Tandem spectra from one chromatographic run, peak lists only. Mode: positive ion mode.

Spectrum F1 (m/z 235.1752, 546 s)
above 50% of base peak: 235.1787
20-50%: 86.0975
below 5%: 121.0385 207.0829

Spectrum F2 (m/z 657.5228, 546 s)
above 50% of base peak: 657.5256
5-20%: 87.0477 235.1790 272.2585 285.8144 317.2016 389.2472 411.2712 446.2819 467.8185 470.3172 494.9972 521.3002 540.9976 551.4203 564.3790 582.7664 613.4008 617.4731 619.6094 655.4088 655.4488 655.5230
below 5%: 151.0111 291.2102 575.4358 655.3301

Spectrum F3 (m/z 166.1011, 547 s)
above 50% of base peak: 166.0974
20-50%: 124.0881
below 5%: 96.0497

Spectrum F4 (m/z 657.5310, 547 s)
above 50% of base peak: 657.5394
5-20%: 154.0884 155.1727 161.1177 170.0401 175.1423 176.1423 217.1169 225.1479 225.2708 228.2068 256.2386 269.1408 270.1745 319.2803 324.9607 342.7605 349.2880 350.2770 361.2847 404.2576 469.3308 493.7726 497.3810 511.2047 513.4380 515.4896 581.5737 636.5066 654.6318 655.5011
below 5%: 169.9398 628.5602

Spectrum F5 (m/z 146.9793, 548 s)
above 50% of base peak: 104.0473 123.9654 146.9802
20-50%: 130.0241
5-20%: 88.0803 103.0528 105.9537

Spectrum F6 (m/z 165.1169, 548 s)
above 50% of base peak: 165.1140
20-50%: 124.0857
5-20%: 148.0867

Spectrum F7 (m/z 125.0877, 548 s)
above 50% of base peak: 124.0863
5-20%: 125.0847
below 5%: 123.9598 124.0391 125.1136

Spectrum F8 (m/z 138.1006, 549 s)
above 50% of base peak: 138.1027
20-50%: 94.0579
5-20%: 98.0986

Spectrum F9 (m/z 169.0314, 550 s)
above 50% of base peak: 169.0291
20-50%: 150.0605 151.0133 152.0067
5-20%: 152.0434

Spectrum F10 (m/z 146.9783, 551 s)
above 50% of base peak: 146.9801
20-50%: 104.0459
5-20%: 94.0346 105.0472 121.9627 123.9621 130.0211
below 5%: 122.9693

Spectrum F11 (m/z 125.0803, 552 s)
above 50% of base peak: 125.0838
5-20%: 107.0642
below 5%: 84.0569 108.0638

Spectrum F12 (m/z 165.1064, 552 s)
above 50% of base peak: 124.0850
20-50%: 107.0105

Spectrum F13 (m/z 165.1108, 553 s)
above 50% of base peak: 124.0865 165.1131
5-20%: 96.9205 146.9141 147.0853 148.0849

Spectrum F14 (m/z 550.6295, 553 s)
above 50% of base peak: 550.6265
5-20%: 231.0352 234.9620 239.2378 298.3596 300.3528 345.1940 411.0926 483.1299 489.4437
below 5%: 252.2752 263.1694 368.1330 383.1633 385.1868 548.0723

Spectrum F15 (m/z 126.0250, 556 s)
above 50% of base peak: 125.0707 125.0877 126.0655
5-20%: 126.0238 126.0904 126.1270
below 5%: 125.9701

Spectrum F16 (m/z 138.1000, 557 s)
above 50% of base peak: 138.1037
5-20%: 80.0524

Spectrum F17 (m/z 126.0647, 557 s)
above 50% of base peak: 125.0807 126.0650
20-50%: 126.0894
5-20%: 125.1183

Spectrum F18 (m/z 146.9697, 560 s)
above 50% of base peak: 123.9645
20-50%: 104.0460
5-20%: 103.0514 105.9579 130.0275
below 5%: 122.9742

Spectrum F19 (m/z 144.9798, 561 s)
above 50% of base peak: 121.9662 144.9832
20-50%: 104.0463
5-20%: 85.0407 131.9634
below 5%: 122.0266

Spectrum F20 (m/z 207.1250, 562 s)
above 50% of base peak: 165.1131 166.0953
20-50%: 149.0687 161.0696 164.0826 190.1202

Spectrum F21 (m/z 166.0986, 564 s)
above 50% of base peak: 166.0957
5-20%: 124.0884 125.0881
below 5%: 108.0450

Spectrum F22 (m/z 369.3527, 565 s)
above 50% of base peak: 369.3474
20-50%: 149.1311 161.1311
5-20%: 121.1001 123.1199 125.0825 135.1151 136.1258 216.1787 243.2052 247.2437 324.1537
below 5%: 147.1133

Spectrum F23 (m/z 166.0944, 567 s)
above 50% of base peak: 166.0968
20-50%: 124.0877
below 5%: 107.0598 125.0690 150.9961

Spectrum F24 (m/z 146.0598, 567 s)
above 50% of base peak: 121.9656 123.9639
20-50%: 104.0438
5-20%: 103.9512 105.9583 131.9677 133.9532

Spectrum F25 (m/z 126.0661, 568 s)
above 50% of base peak: 126.0659
below 5%: 85.0369

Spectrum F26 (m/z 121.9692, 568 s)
above 50% of base peak: 121.9652
5-20%: 104.0505

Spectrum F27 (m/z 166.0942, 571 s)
above 50% of base peak: 166.0971
20-50%: 124.0868
below 5%: 99.0522 125.0900

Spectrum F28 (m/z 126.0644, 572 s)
above 50% of base peak: 125.0881 126.0667
5-20%: 126.0251 126.1047

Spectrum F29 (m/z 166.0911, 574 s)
above 50% of base peak: 124.0873
20-50%: 125.0718 139.1245

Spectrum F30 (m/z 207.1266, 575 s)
above 50% of base peak: 207.1247
20-50%: 165.1121 166.0991
5-20%: 104.0490 124.0842 147.0563 148.0852 166.1168

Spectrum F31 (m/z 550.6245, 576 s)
above 50% of base peak: 550.6288
5-20%: 172.0114 211.0887 223.1297 239.0891 253.0637 263.1565 280.1075 295.2733 296.3292 298.3545 322.1312 323.9684 338.9652 385.2165 405.0718 431.1721 508.0922
below 5%: 147.0021 296.2477 299.3502 347.1801 404.8747 407.0247 507.9852 532.9872 547.4288

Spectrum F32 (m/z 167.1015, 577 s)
above 50% of base peak: 124.0872 126.1097
20-50%: 108.0047 125.0710 125.0910 151.0170 152.0108

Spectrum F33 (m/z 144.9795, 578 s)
above 50% of base peak: 121.9671 144.9811
5-20%: 104.0463 121.9339 122.9646 131.9575
below 5%: 101.0728

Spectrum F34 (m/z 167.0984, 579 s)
above 50% of base peak: 124.0880 151.0060 151.0238
20-50%: 125.0847 152.0074

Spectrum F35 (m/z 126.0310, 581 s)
above 50% of base peak: 84.0435 126.0299
20-50%: 98.0647

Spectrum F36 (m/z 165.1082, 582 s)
above 50% of base peak: 124.0859 165.1116

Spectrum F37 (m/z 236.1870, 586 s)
above 50% of base peak: 86.0994 236.1842
20-50%: 151.0171 169.0297
5-20%: 130.9813 168.0358 190.0144

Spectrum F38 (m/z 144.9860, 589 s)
above 50% of base peak: 121.9645
20-50%: 131.9637
5-20%: 103.9527 104.0443

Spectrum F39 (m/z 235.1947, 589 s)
above 50% of base peak: 86.0971
20-50%: 168.0379
5-20%: 105.0085 107.9683 148.0034 152.0098 176.0753 190.0208 194.9488

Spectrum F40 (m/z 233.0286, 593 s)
above 50% of base peak: 86.0976
20-50%: 104.9916 174.0176 191.0998
5-20%: 190.9002

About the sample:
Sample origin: Homo sapiens
MS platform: maXis
Preparation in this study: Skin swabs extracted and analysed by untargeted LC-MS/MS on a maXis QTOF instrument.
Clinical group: psoriasis
Material: skin swab
Data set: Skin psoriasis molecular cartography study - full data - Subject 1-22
